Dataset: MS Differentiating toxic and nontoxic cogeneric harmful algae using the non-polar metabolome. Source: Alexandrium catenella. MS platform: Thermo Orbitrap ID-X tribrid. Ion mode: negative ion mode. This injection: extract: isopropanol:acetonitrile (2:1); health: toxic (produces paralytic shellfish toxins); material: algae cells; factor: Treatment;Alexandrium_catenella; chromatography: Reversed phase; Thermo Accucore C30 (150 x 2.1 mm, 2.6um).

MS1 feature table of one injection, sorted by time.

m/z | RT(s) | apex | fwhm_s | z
249.153 | 59 | 1.6e5 | 6 | -
821.021 | 59 | 1.6e5 | 7 | -
402.917 | 59 | 1.3e5 | 14 | -
975.488 | 59 | 1.1e5 | 21 | -
321.007 | 59 | 1.0e5 | 4 | -
697.315 | 59 | 9.2e4 | 9 | -
159.975 | 59 | 2.9e5 | 24 | -
173.926 | 59 | 2.4e5 | 30 | -
235.134 | 59 | 1.7e5 | 7 | -
501.196 | 59 | 1.5e5 | 7 | 1
1243.779 | 59 | 1.2e5 | 9 | -
529.155 | 59 | 9.0e4 | 7 | -
497.168 | 59 | 8.6e4 | 11 | -
282.135 | 60 | 1.8e5 | 7 | -
535.232 | 60 | 1.6e5 | 3 | -
1550.032 | 60 | 1.4e5 | 10 | 1
285.117 | 60 | 1.4e5 | 8 | -
156.981 | 60 | 1.3e5 | 25 | -
726.358 | 60 | 9.5e4 | 14 | -
632.365 | 60 | 1.4e5 | 6 | 1
303.160 | 60 | 1.0e5 | 14 | -
415.176 | 60 | 8.9e4 | 10 | -
659.322 | 60 | 8.8e4 | 13 | -
657.148 | 60 | 8.7e4 | 8 | -
307.907 | 60 | 8.3e4 | 10 | -
418.974 | 61 | 3.7e5 | 10 | 1
182.987 | 61 | 1.8e5 | 7 | -
333.171 | 61 | 1.2e5 | 12 | -
1227.784 | 61 | 1.2e5 | 9 | -
257.155 | 61 | 9.6e4 | 7 | -
1115.715 | 61 | 8.7e4 | 2 | -
347.153 | 61 | 8.0e4 | 9 | -
1068.706 | 61 | 1.6e5 | 11 | 1
359.222 | 62 | 1.2e5 | 9 | -
1273.790 | 63 | 1.8e5 | 11 | 1
1115.705 | 63 | 1.5e5 | 9 | 1
723.339 | 63 | 3.0e5 | 18 | -
297.125 | 63 | 1.7e5 | 8 | 1
701.174 | 63 | 8.8e4 | 14 | -
1228.788 | 63 | 8.0e4 | 7 | -
420.251 | 64 | 2.9e5 | 9 | 1
622.359 | 64 | 1.9e5 | 14 | -
638.354 | 65 | 1.4e5 | 14 | -
309.171 | 65 | 1.1e5 | 18 | -
488.239 | 65 | 1.8e5 | 8 | 1
374.245 | 65 | 1.3e5 | 8 | 1
1244.783 | 65 | 8.9e4 | 10 | -
1067.703 | 66 | 2.2e5 | 16 | -
407.169 | 66 | 1.8e5 | 7 | 1
710.363 | 66 | 1.3e5 | 17 | -
295.137 | 66 | 1.1e5 | 11 | -
239.129 | 67 | 2.1e5 | 8 | -
351.181 | 67 | 1.2e5 | 10 | -
512.961 | 68 | 5.3e5 | 8 | 1
387.286 | 68 | 9.4e4 | 7 | -
236.106 | 68 | 1.2e5 | 7 | -
275.166 | 68 | 1.0e5 | 8 | -
195.139 | 68 | 9.9e4 | 8 | -
629.152 | 68 | 9.5e4 | 11 | 1
468.971 | 69 | 1.4e5 | 6 | -
700.161 | 69 | 1.3e5 | 13 | -
269.130 | 70 | 5.5e5 | 7 | 1
309.153 | 70 | 2.5e5 | 14 | -
707.344 | 70 | 2.3e5 | 22 | 1
283.138 | 70 | 1.4e5 | 10 | -
441.192 | 70 | 1.0e5 | 7 | -
454.245 | 70 | 1.0e5 | 10 | -
525.239 | 70 | 9.3e4 | 9 | -
555.169 | 70 | 9.6e4 | 6 | -
785.309 | 70 | 9.5e4 | 8 | -
847.292 | 70 | 8.5e4 | 8 | 1
421.155 | 71 | 4.7e5 | 9 | 1
576.035 | 71 | 1.1e5 | 14 | -
242.083 | 71 | 1.5e5 | 8 | -
548.019 | 71 | 9.5e4 | 8 | -
574.038 | 71 | 8.9e4 | 17 | -
545.163 | 72 | 1.9e5 | 7 | -
480.831 | 72 | 9.0e4 | 10 | -
709.302 | 73 | 1.9e5 | 8 | 1
785.321 | 73 | 2.0e5 | 9 | 1
671.328 | 73 | 1.8e5 | 9 | 1
311.223 | 73 | 8.2e4 | 21 | -
263.166 | 74 | 1.9e5 | 8 | 1
831.312 | 74 | 1.3e5 | 8 | -
723.375 | 74 | 1.2e5 | 13 | 1
194.082 | 74 | 1.2e5 | 7 | -
478.833 | 74 | 8.4e4 | 9 | -
708.309 | 74 | 2.3e5 | 9 | -
249.150 | 74 | 1.7e5 | 7 | 1
1103.679 | 74 | 9.7e4 | 5 | -
590.250 | 74 | 9.5e4 | 12 | 1
821.321 | 74 | 8.8e4 | 12 | 1
392.161 | 74 | 8.5e4 | 7 | -
1098.717 | 75 | 1.3e5 | 7 | -
1069.699 | 75 | 9.4e4 | 6 | -
1114.712 | 75 | 4.0e5 | 7 | 1
699.158 | 75 | 2.8e5 | 14 | -
360.275 | 75 | 2.5e5 | 8 | -
313.239 | 75 | 1.4e5 | 13 | -
834.331 | 75 | 9.1e4 | 9 | -
969.489 | 76 | 1.0e5 | 5 | 1
712.321 | 77 | 8.5e4 | 8 | -
379.195 | 77 | 8.1e4 | 11 | -
518.968 | 78 | 2.0e5 | 6 | -
551.255 | 78 | 1.5e5 | 8 | -
788.341 | 78 | 1.2e5 | 9 | -
463.180 | 78 | 8.3e4 | 6 | -
759.216 | 78 | 1.3e5 | 13 | 1
299.160 | 78 | 1.2e5 | 9 | -
504.319 | 78 | 8.6e4 | 9 | -
673.344 | 79 | 2.4e5 | 8 | 1
557.263 | 79 | 1.3e5 | 6 | -
199.851 | 79 | 9.9e4 | 23 | -
174.829 | 79 | 9.1e4 | 17 | -
833.328 | 79 | 1.8e5 | 8 | -
293.140 | 79 | 1.7e5 | 9 | 1
787.325 | 79 | 9.5e4 | 8 | -
849.308 | 79 | 9.0e4 | 8 | -
787.337 | 80 | 3.0e5 | 8 | -
971.505 | 80 | 2.2e5 | 7 | 1
239.068 | 80 | 3.1e5 | 8 | -
554.333 | 80 | 1.3e5 | 8 | -
373.202 | 81 | 1.3e5 | 9 | -
1229.633 | 81 | 1.1e5 | 3 | 1
775.431 | 81 | 1.0e5 | 4 | -
493.227 | 81 | 9.8e4 | 8 | -
548.254 | 82 | 2.4e5 | 9 | -
1019.559 | 82 | 8.4e4 | 7 | -
253.093 | 83 | 8.6e4 | 8 | -
670.117 | 83 | 1.9e5 | 9 | 1
573.274 | 83 | 1.6e5 | 7 | -
558.288 | 84 | 2.8e5 | 7 | 1
833.403 | 84 | 2.2e5 | 7 | 1
510.280 | 84 | 2.0e5 | 8 | -
667.264 | 84 | 1.3e5 | 7 | 1
413.182 | 84 | 9.6e4 | 10 | -
1065.564 | 85 | 3.8e5 | 6 | 1
407.153 | 85 | 1.8e5 | 6 | -
623.256 | 85 | 1.8e5 | 7 | -
572.271 | 86 | 4.7e5 | 8 | -
279.164 | 86 | 1.2e5 | 8 | -
1055.535 | 86 | 1.1e5 | 7 | 1
212.911 | 86 | 1.1e5 | 13 | -
325.238 | 86 | 9.4e4 | 11 | -
1016.617 | 86 | 1.8e5 | 9 | 1
671.263 | 86 | 1.7e5 | 3 | -
627.211 | 86 | 1.1e5 | 7 | -
685.239 | 86 | 1.0e5 | 8 | -
273.187 | 86 | 9.2e4 | 7 | -
558.327 | 86 | 8.7e4 | 9 | -
645.343 | 87 | 3.4e5 | 9 | 1
805.326 | 87 | 1.6e5 | 9 | 1
1087.684 | 87 | 1.2e5 | 3 | -
635.214 | 87 | 1.0e5 | 12 | -
365.269 | 87 | 9.1e4 | 7 | -
1051.707 | 88 | 2.9e5 | 7 | 1
323.168 | 88 | 2.3e5 | 12 | -
671.163 | 88 | 9.3e4 | 10 | -
957.520 | 88 | 8.6e4 | 12 | 1
200.859 | 88 | 1.7e5 | 28 | -
321.814 | 88 | 1.3e5 | 3 | -
735.336 | 88 | 1.2e5 | 8 | 1
153.868 | 88 | 1.1e5 | 6 | -
319.817 | 88 | 1.1e5 | 3 | -
1363.883 | 88 | 9.1e4 | 5 | 1
568.963 | 89 | 1.2e5 | 6 | -
478.272 | 90 | 1.3e5 | 8 | -
601.356 | 90 | 1.1e5 | 5 | -
1011.536 | 90 | 1.1e5 | 7 | 1
1206.701 | 90 | 9.8e4 | 5 | -
721.365 | 90 | 9.6e4 | 7 | 1
565.047 | 90 | 8.4e4 | 12 | -
425.149 | 90 | 8.2e4 | 9 | -
580.349 | 90 | 3.5e5 | 8 | 1
313.173 | 90 | 1.3e5 | 8 | -
379.156 | 90 | 1.3e5 | 9 | -
551.195 | 90 | 1.0e5 | 6 | -
688.425 | 91 | 2.1e5 | 5 | 1
233.155 | 91 | 1.6e5 | 6 | -
315.254 | 91 | 9.2e4 | 8 | -
547.269 | 92 | 3.5e5 | 7 | 1
671.274 | 92 | 3.4e5 | 7 | 1
623.344 | 92 | 1.5e5 | 7 | 1
556.349 | 92 | 1.5e5 | 7 | 1
291.161 | 92 | 1.3e5 | 7 | -
636.291 | 92 | 1.2e5 | 8 | -
823.467 | 93 | 4.1e5 | 6 | 1
421.227 | 93 | 3.7e5 | 2 | -
422.255 | 93 | 2.8e5 | 6 | 1
536.233 | 93 | 2.2e5 | 6 | 1
312.168 | 93 | 1.4e5 | 9 | -
511.292 | 93 | 1.2e5 | 7 | 1
575.324 | 93 | 1.1e5 | 7 | -
405.228 | 93 | 1.1e5 | 6 | -
574.286 | 93 | 1.1e5 | 6 | -
872.535 | 93 | 9.3e4 | 7 | -
1651.019 | 93 | 8.8e4 | 4 | -
501.000 | 93 | 8.5e4 | 22 | -
543.750 | 93 | 4.6e5 | 6 | -
559.302 | 93 | 2.4e5 | 7 | -
1018.632 | 93 | 2.0e5 | 6 | 1
376.249 | 93 | 1.4e5 | 6 | -
653.318 | 93 | 8.5e4 | 6 | -
490.243 | 94 | 3.1e5 | 6 | 1
412.226 | 94 | 1.2e5 | 7 | -
401.254 | 94 | 1.1e5 | 6 | -
383.280 | 94 | 9.1e4 | 9 | -
496.306 | 94 | 5.1e5 | 8 | 1
620.313 | 94 | 1.7e5 | 7 | -
173.436 | 94 | 1.1e5 | 12 | -
1025.479 | 94 | 8.7e4 | 13 | -
538.751 | 95 | 4.7e5 | 6 | 1
574.320 | 95 | 3.8e5 | 8 | -
1068.704 | 95 | 1.4e5 | 7 | 1
609.256 | 95 | 8.6e4 | 6 | -
546.743 | 95 | 4.7e5 | 6 | 1
560.343 | 95 | 1.1e5 | 9 | -
786.520 | 95 | 9.2e4 | 5 | -
341.212 | 96 | 1.3e5 | 7 | -
401.005 | 96 | 8.2e4 | 19 | -
343.227 | 96 | 3.0e5 | 8 | 1
479.212 | 96 | 2.2e5 | 13 | 1
276.992 | 96 | 9.0e4 | 38 | -
353.200 | 97 | 3.1e5 | 8 | -
1067.700 | 98 | 2.1e5 | 7 | -
226.995 | 98 | 9.6e4 | 13 | -
1051.707 | 98 | 2.3e5 | 5 | 1
477.271 | 98 | 1.1e5 | 6 | -
1097.713 | 99 | 5.5e5 | 5 | 1
308.998 | 99 | 1.3e5 | 34 | -
435.007 | 99 | 8.3e4 | 32 | -
707.344 | 99 | 1.9e5 | 12 | 1
736.323 | 99 | 1.3e5 | 9 | -
883.434 | 99 | 8.6e4 | 7 | -
569.022 | 99 | 8.5e4 | 26 | -
861.410 | 100 | 1.7e5 | 25 | 1
566.354 | 100 | 1.6e5 | 4 | -
249.150 | 100 | 1.6e5 | 7 | -
618.960 | 101 | 2.5e5 | 4 | -
397.227 | 101 | 2.0e5 | 8 | 1
230.986 | 101 | 8.4e4 | 25 | -
397.238 | 101 | 1.8e5 | 6 | -
464.256 | 101 | 1.3e5 | 5 | -
578.248 | 101 | 1.2e5 | 7 | 1
445.254 | 101 | 1.0e5 | 6 | -
213.015 | 101 | 8.1e4 | 23 | -
337.184 | 102 | 1.3e5 | 14 | -
771.381 | 102 | 1.2e5 | 7 | 1
413.270 | 102 | 1.1e5 | 6 | -
466.295 | 102 | 9.4e4 | 8 | -
709.288 | 102 | 8.3e4 | 8 | -
674.352 | 103 | 5.4e5 | 8 | 1
612.330 | 103 | 1.3e5 | 8 | -
441.253 | 103 | 1.2e5 | 7 | -
411.254 | 103 | 9.5e4 | 4 | -
651.300 | 103 | 5.1e5 | 7 | 1
1144.680 | 103 | 2.6e5 | 6 | 1
720.345 | 103 | 2.1e5 | 8 | 1
751.406 | 103 | 1.4e5 | 12 | 1
1729.099 | 103 | 1.1e5 | 3 | 1
954.539 | 103 | 8.7e4 | 5 | -
381.264 | 103 | 8.4e4 | 4 | -
537.308 | 103 | 8.1e4 | 6 | -
1447.918 | 104 | 1.5e5 | 3 | 1
355.285 | 104 | 1.3e5 | 12 | -
1235.720 | 104 | 1.2e5 | 7 | 1
501.287 | 104 | 1.1e5 | 4 | -
774.452 | 104 | 1.0e5 | 3 | 1
651.026 | 104 | 8.3e4 | 21 | -
501.036 | 104 | 8.1e4 | 19 | -
573.283 | 104 | 1.8e5 | 7 | 1
863.499 | 104 | 1.6e5 | 5 | 1
711.267 | 104 | 1.4e5 | 6 | 1
358.994 | 104 | 1.0e5 | 42 | -
234.150 | 105 | 4.1e5 | 4 | 1
357.207 | 105 | 1.5e5 | 6 | -
697.290 | 105 | 1.5e5 | 4 | -
173.435 | 105 | 1.3e5 | 16 | -
559.312 | 105 | 1.4e5 | 6 | -
608.243 | 105 | 1.1e5 | 4 | -
695.032 | 105 | 8.1e4 | 6 | -
585.294 | 105 | 8.0e4 | 6 | -
666.386 | 106 | 4.5e5 | 5 | 1
577.301 | 106 | 2.8e5 | 6 | 1
651.376 | 106 | 1.8e5 | 4 | 1
373.010 | 106 | 1.5e5 | 60 | -
475.263 | 106 | 9.2e4 | 7 | -
194.989 | 106 | 9.1e4 | 21 | -
555.007 | 106 | 8.3e4 | 47 | -
859.447 | 106 | 8.2e4 | 5 | -
291.008 | 106 | 1.5e5 | 18 | -
369.301 | 106 | 1.0e5 | 7 | -
153.868 | 106 | 9.8e4 | 8 | -
340.203 | 107 | 3.7e5 | 3 | -
195.811 | 107 | 3.1e5 | 4 | -
250.145 | 107 | 2.6e5 | 6 | -
297.244 | 107 | 2.6e5 | 7 | 1
393.172 | 107 | 2.0e5 | 6 | 1
713.951 | 107 | 1.7e5 | 9 | -
155.865 | 107 | 1.1e5 | 4 | -
319.817 | 107 | 9.9e4 | 3 | -
351.008 | 107 | 8.9e4 | 7 | -
447.221 | 107 | 8.7e4 | 4 | -
691.349 | 108 | 3.3e5 | 14 | 1
805.326 | 108 | 2.5e5 | 7 | 1
1053.510 | 108 | 1.2e5 | 17 | 1
1021.502 | 108 | 1.1e5 | 10 | -
520.350 | 108 | 1.2e5 | 6 | -
455.014 | 108 | 1.1e5 | 60 | -
731.365 | 108 | 1.1e5 | 7 | -
172.830 | 108 | 1.0e5 | 5 | -
212.911 | 108 | 9.9e4 | 10 | -
408.991 | 108 | 8.4e4 | 29 | -
656.401 | 109 | 3.0e5 | 5 | 1
200.859 | 109 | 2.1e5 | 8 | -
481.258 | 109 | 1.9e5 | 4 | -
168.836 | 109 | 1.0e5 | 7 | -
858.437 | 109 | 8.4e4 | 20 | -
571.288 | 109 | 1.8e5 | 6 | -
741.260 | 109 | 1.1e5 | 3 | -
383.259 | 110 | 4.4e5 | 6 | 1
608.380 | 110 | 2.4e5 | 6 | 1
367.285 | 110 | 1.1e5 | 7 | -
909.450 | 110 | 8.0e4 | 6 | -
564.375 | 111 | 2.9e5 | 5 | 1
507.274 | 111 | 2.9e5 | 6 | 1
162.839 | 111 | 2.3e5 | 3 | -
283.001 | 111 | 8.9e4 | 7 | -
250.995 | 111 | 8.1e4 | 28 | -
671.200 | 111 | 1.1e5 | 6 | -
1049.533 | 111 | 1.1e5 | 17 | -
756.433 | 111 | 1.1e5 | 6 | 1
576.375 | 111 | 9.6e4 | 7 | -
537.018 | 111 | 8.8e4 | 11 | -
419.302 | 112 | 1.5e5 | 6 | -
898.971 | 112 | 1.5e5 | 5 | -
857.433 | 112 | 1.3e5 | 17 | -
784.994 | 112 | 1.1e5 | 4 | -
861.434 | 113 | 2.6e5 | 6 | 1
923.465 | 113 | 1.1e5 | 7 | -
519.274 | 113 | 1.1e5 | 6 | -
441.265 | 113 | 8.4e4 | 5 | -
299.099 | 113 | 1.5e5 | 16 | -
295.228 | 113 | 1.3e5 | 3 | -
826.460 | 113 | 1.1e5 | 4 | -
1263.360 | 114 | 1.2e5 | 4 | -
609.328 | 114 | 2.7e5 | 4 | 1
711.487 | 114 | 1.8e5 | 3 | 1
629.225 | 114 | 1.4e5 | 5 | -
889.441 | 114 | 1.2e5 | 7 | -
653.301 | 114 | 8.4e4 | 13 | -
713.503 | 115 | 1.1e5 | 3 | -
156.981 | 115 | 8.1e4 | 9 | -
935.465 | 115 | 8.1e4 | 7 | -
427.286 | 115 | 2.7e5 | 5 | -
367.231 | 115 | 2.6e5 | 2 | -
717.396 | 115 | 1.7e5 | 3 | -
1264.363 | 115 | 1.3e5 | 4 | 1
699.357 | 115 | 1.3e5 | 5 | 1
891.457 | 115 | 1.1e5 | 4 | 1
673.188 | 115 | 9.2e4 | 6 | -
737.172 | 116 | 3.2e5 | 5 | 1
383.223 | 116 | 2.5e5 | 4 | -
783.162 | 116 | 2.3e5 | 3 | 1
679.407 | 116 | 2.2e5 | 3 | -
1294.374 | 116 | 2.0e5 | 3 | 1
439.125 | 116 | 1.9e5 | 3 | -
681.419 | 116 | 1.5e5 | 3 | -
1293.371 | 116 | 1.4e5 | 4 | -
455.244 | 116 | 1.3e5 | 5 | -
723.430 | 116 | 1.3e5 | 2 | 1
397.238 | 116 | 1.2e5 | 4 | -
659.155 | 116 | 1.1e5 | 5 | -
639.305 | 116 | 9.1e4 | 7 | -
264.161 | 116 | 2.4e5 | 7 | 1
407.187 | 116 | 2.1e5 | 6 | 1
170.833 | 116 | 1.5e5 | 11 | -
1247.365 | 116 | 1.5e5 | 3 | 1
721.451 | 116 | 1.3e5 | 2 | -
483.274 | 116 | 1.3e5 | 7 | -
349.205 | 116 | 9.3e4 | 6 | -
536.345 | 117 | 3.3e5 | 4 | 1
897.372 | 117 | 3.0e5 | 3 | 1
707.435 | 117 | 2.8e5 | 3 | -
159.975 | 117 | 2.4e5 | 13 | -
747.409 | 117 | 9.5e4 | 5 | -
1051.549 | 117 | 9.3e4 | 18 | -
581.300 | 117 | 8.3e4 | 5 | -
672.185 | 118 | 4.6e5 | 6 | -
969.556 | 118 | 3.2e5 | 3 | 1
1299.541 | 118 | 2.6e5 | 3 | 1
417.211 | 118 | 1.9e5 | 9 | 1
402.114 | 118 | 1.6e5 | 5 | -
739.394 | 118 | 1.1e5 | 3 | -
729.018 | 118 | 8.9e4 | 8 | -
1158.551 | 118 | 3.4e5 | 3 | 1
301.213 | 118 | 8.1e4 | 2 | -
425.327 | 119 | 1.3e5 | 8 | -
588.375 | 119 | 2.0e5 | 4 | 1
1091.720 | 119 | 1.1e5 | 4 | 1
